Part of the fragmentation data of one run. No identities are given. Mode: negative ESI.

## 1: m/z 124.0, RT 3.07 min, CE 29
strong (>30%): 61.8 79.6 123.9 104.8
medium (5-30%): 103.8 59.8 91.9
weak (<5%): 80.8 105.8 90.8

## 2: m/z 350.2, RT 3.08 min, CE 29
strong (>30%): 179.0
medium (5-30%): 142.9 160.9 112.8 169.9 118.8 331.2 130.8
weak (<5%): 148.8 180.1 309.7 334.5 142.0

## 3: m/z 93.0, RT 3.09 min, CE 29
strong (>30%): 92.8
weak (<5%): 73.0 89.9

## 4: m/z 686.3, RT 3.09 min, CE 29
strong (>30%): 654.3 655.5
weak (<5%): 610.3

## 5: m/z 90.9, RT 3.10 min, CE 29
strong (>30%): 90.8
weak (<5%): 76.9 59.9

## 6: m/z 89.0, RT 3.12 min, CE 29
strong (>30%): 88.9
medium (5-30%): 87.8

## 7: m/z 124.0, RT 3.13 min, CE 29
strong (>30%): 61.7 79.7 123.8
medium (5-30%): 104.8 104.2 78.7 92.9
weak (<5%): 59.8 94.8 105.8

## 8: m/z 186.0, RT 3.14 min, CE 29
strong (>30%): 166.9 168.0 123.8 165.8 146.9
medium (5-30%): 141.1 147.9 122.9 125.1 146.1 91.8 121.9 155.0 92.9 90.9 116.0 148.9 165.1

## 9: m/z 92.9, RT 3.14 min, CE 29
strong (>30%): 92.8
weak (<5%): 73.9

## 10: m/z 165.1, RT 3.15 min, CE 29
strong (>30%): 136.8 148.8 146.9 101.8 120.9 165.0 132.8 73.8
medium (5-30%): 135.9 100.9 74.7 92.8 86.8 149.8 133.9 120.0 60.7 102.9

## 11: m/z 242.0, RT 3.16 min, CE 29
strong (>30%): 224.9

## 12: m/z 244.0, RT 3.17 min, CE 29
strong (>30%): 226.9
medium (5-30%): 225.9 227.9

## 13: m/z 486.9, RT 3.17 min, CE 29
strong (>30%): 242.0 243.9
medium (5-30%): 243.2 378.0
weak (<5%): 368.1 225.1 227.1 377.2 468.2

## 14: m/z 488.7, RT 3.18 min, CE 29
strong (>30%): 243.9 241.9
medium (5-30%): 242.9 244.9
weak (<5%): 379.2 226.9

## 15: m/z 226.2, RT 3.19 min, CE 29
strong (>30%): 181.0 182.0
medium (5-30%): 183.0
weak (<5%): 179.0

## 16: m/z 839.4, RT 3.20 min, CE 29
strong (>30%): 807.4 779.3 808.5 780.4
medium (5-30%): 821.4 747.3 822.5 789.5 748.4 790.5
weak (<5%): 682.3

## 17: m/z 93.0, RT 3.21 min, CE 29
strong (>30%): 92.8
weak (<5%): 60.9

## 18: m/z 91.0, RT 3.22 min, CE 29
strong (>30%): 90.7
medium (5-30%): 89.8

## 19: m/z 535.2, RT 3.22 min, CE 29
strong (>30%): 503.3
medium (5-30%): 504.4 517.2
weak (<5%): 435.4

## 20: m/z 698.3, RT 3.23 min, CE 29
strong (>30%): 666.4 667.4

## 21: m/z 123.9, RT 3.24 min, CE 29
strong (>30%): 61.8 79.8 123.8
medium (5-30%): 103.9 79.1 104.8
weak (<5%): 90.7 59.9 61.1 105.7 91.6

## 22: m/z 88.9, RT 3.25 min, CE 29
strong (>30%): 88.7
medium (5-30%): 88.1

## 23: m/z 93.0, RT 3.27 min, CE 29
strong (>30%): 92.7
weak (<5%): 73.0

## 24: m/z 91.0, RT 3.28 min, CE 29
strong (>30%): 90.8
medium (5-30%): 89.8

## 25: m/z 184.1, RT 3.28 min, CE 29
strong (>30%): 164.9 166.0 88.9 139.0 146.1 147.0
medium (5-30%): 141.0 120.8 145.4 123.9 154.9 90.8 155.9 132.8 115.8 133.6 119.8 139.8

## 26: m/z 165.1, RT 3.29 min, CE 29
strong (>30%): 136.7 148.9 120.6 147.0 133.0 165.1 100.8
medium (5-30%): 60.8 73.8 92.9 74.8 135.9 101.7 133.8 102.9 99.6 131.8 86.8

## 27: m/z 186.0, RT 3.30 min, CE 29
strong (>30%): 166.9 165.8 167.9 146.9 124.0 148.0 125.0 140.9
medium (5-30%): 90.8 121.9 122.8 116.7 91.8 145.7 115.8 168.8 92.8 156.1

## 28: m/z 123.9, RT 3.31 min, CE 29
strong (>30%): 61.8 79.9 123.9 104.9 79.3
medium (5-30%): 103.9 90.7 105.9 59.8
weak (<5%): 92.9 91.8 77.7

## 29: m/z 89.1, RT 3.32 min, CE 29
strong (>30%): 88.7
medium (5-30%): 87.9

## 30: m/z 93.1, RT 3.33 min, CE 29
strong (>30%): 92.7
weak (<5%): 73.9 62.0

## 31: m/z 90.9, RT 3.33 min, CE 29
strong (>30%): 90.8
weak (<5%): 60.9 75.9

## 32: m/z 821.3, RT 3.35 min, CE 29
strong (>30%): 698.3
weak (<5%): 789.4 666.4 697.7 699.3

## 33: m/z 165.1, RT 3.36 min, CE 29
strong (>30%): 136.9 146.8 148.8 120.9 132.9 164.9 92.8 136.2
medium (5-30%): 74.8 73.7 100.9 101.9 134.0 118.9 86.8 102.9 83.8 148.0

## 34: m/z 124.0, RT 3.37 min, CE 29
strong (>30%): 61.8 79.6 123.9
medium (5-30%): 104.8 103.8 78.6 59.8
weak (<5%): 90.6 91.8 105.9

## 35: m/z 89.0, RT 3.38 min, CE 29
strong (>30%): 88.7
medium (5-30%): 87.9

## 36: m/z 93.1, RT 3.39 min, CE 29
strong (>30%): 92.7

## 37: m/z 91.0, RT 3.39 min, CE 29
strong (>30%): 90.8
weak (<5%): 74.9

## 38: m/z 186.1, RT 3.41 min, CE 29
strong (>30%): 166.9 168.0 123.9 147.9 125.0 147.0 166.0 141.0
medium (5-30%): 91.9 122.9 115.8 92.9 145.9 90.8 185.9 149.1 155.0 121.8

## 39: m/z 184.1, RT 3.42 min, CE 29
strong (>30%): 165.8 164.9 88.8 138.9 120.6 146.9 141.0 145.9 140.0
medium (5-30%): 132.8 155.0 114.8 123.8 90.8 153.9 122.9 167.1 133.9

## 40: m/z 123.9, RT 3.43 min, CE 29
strong (>30%): 61.6 79.6 123.8
medium (5-30%): 104.9 103.9 91.9 59.7
weak (<5%): 91.0 92.9 94.8 95.9

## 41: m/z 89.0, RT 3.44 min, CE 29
strong (>30%): 88.8
weak (<5%): 70.9 61.1

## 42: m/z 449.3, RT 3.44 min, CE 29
strong (>30%): 241.0 257.0
medium (5-30%): 238.9 242.0
weak (<5%): 258.1 259.1

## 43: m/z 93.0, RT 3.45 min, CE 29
strong (>30%): 92.8
weak (<5%): 73.9

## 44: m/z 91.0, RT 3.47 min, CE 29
strong (>30%): 90.8
medium (5-30%): 90.0

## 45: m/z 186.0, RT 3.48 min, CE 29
strong (>30%): 167.0 168.0 165.9 123.9 146.9 148.0
medium (5-30%): 91.9 116.0 125.0 92.8 90.7 140.8 123.1 154.8 122.1 145.9 135.2 116.9

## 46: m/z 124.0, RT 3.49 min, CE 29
strong (>30%): 61.7 79.8 123.9
medium (5-30%): 79.2 104.9 92.9 103.8 60.9 91.9 59.7
weak (<5%): 90.8 105.8

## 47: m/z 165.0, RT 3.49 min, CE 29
strong (>30%): 136.9 149.0 146.8 133.0 165.0 136.0 120.9 101.8 100.9 73.8 92.9
medium (5-30%): 74.7 148.4 103.0 131.8 133.9 135.0 60.9

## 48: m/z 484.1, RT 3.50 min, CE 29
strong (>30%): 366.0 466.1
medium (5-30%): 394.1 467.1 367.1 406.1
weak (<5%): 395.1 363.9 376.1 306.1 424.1 350.0

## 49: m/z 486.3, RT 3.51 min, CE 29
strong (>30%): 368.1 468.1 467.1 367.2
medium (5-30%): 396.2 366.2 469.2 395.2 369.2 408.1
weak (<5%): 397.1 378.1 407.1 365.3 394.2 159.0 352.2

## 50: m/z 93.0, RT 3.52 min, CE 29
strong (>30%): 92.8
weak (<5%): 75.9

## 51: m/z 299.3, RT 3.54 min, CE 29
strong (>30%): 201.0 183.0 263.1 281.1 181.0 219.1
medium (5-30%): 143.0 149.0 164.9 210.9 193.1 154.9 202.0 96.9 282.1 138.9 264.2 184.0

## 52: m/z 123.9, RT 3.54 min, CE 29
strong (>30%): 61.7 79.8 123.8
medium (5-30%): 104.8 79.2 90.9 103.8
weak (<5%): 59.9 91.9 59.2 107.9 95.0

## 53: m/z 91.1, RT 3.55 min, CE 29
strong (>30%): 90.9
medium (5-30%): 89.9

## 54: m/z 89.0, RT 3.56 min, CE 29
strong (>30%): 88.8
medium (5-30%): 87.9

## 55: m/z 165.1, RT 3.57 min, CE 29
strong (>30%): 136.9 149.0 147.0 133.0 120.9 101.0 165.0 136.1
medium (5-30%): 92.9 73.7 133.8 74.8 101.9 135.2 131.8 118.1 102.9 150.0

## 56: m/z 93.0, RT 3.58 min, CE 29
strong (>30%): 92.7
weak (<5%): 72.9

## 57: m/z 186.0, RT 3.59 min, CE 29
strong (>30%): 166.9 168.0 123.9 147.0 166.0 148.0 124.9 140.9 92.9
medium (5-30%): 91.9 90.7 116.9 121.9 146.1 154.8 122.9 134.8 115.8

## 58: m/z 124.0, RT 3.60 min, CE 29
strong (>30%): 61.7 79.7 123.8
medium (5-30%): 104.7 103.8 91.8 90.8 92.8 105.9 59.7

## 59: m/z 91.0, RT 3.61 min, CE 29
strong (>30%): 90.8
weak (<5%): 72.1

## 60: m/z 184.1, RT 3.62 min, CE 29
strong (>30%): 166.0 164.9 88.9 138.8 132.9
medium (5-30%): 147.0 140.0 146.0 120.8 122.8 89.7 140.9 123.9 115.9 91.9 68.7 154.7 145.2

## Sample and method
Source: Nicotiana tabacum
Material: leaf
Strain: White Burley
Method: LC-MS negative ion mode, Thermo LTQ
Data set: M-CMV infected Nicotiana tabacum
